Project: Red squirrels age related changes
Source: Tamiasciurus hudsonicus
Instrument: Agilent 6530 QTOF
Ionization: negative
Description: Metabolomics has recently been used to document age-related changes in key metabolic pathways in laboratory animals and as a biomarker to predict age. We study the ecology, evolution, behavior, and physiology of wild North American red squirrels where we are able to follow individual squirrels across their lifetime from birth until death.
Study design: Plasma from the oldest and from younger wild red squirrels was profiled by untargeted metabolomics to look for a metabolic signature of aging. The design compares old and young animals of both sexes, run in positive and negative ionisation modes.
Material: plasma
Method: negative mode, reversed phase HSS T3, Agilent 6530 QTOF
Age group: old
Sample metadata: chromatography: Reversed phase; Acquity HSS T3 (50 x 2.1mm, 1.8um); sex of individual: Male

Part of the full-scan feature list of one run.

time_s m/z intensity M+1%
28 146.939 1.6e3 -
29 160.842 1.1e4 -
29 162.838 1.1e4 6
29 164.929 2.3e3 -
29 197.807 2.2e3 -
29 195.811 1.9e3 -
30 148.949 1.1e4 17
30 288.936 9.6e3 -
30 402.917 5.8e3 -
30 376.911 3.1e3 -
30 252.901 2.4e3 -
30 304.912 2.0e3 -
31 114.988 8.6e3 -
31 264.928 8.3e3 24
31 388.938 6.4e3 -
31 387.940 6.3e3 -
31 170.870 3.0e3 -
31 390.927 2.6e3 -
31 244.963 2.6e3 -
31 246.960 2.5e3 -
31 502.918 2.4e3 -
31 254.898 2.3e3 -
31 501.919 2.0e3 -
31 516.893 1.9e3 -
31 161.039 1.9e3 -
31 404.914 1.8e3 -
31 324.940 1.7e3 -
31 340.945 6.6e3 -
31 342.944 2.6e3 -
31 172.867 2.6e3 -
31 356.923 2.6e3 -
31 426.929 1.8e3 -
31 456.924 1.8e3 -
32 544.909 8.3e3 -
32 476.921 8.0e3 -
32 410.933 4.5e3 -
32 216.936 4.1e3 21
32 242.943 3.5e3 -
32 284.925 3.1e3 -
32 310.930 2.2e3 -
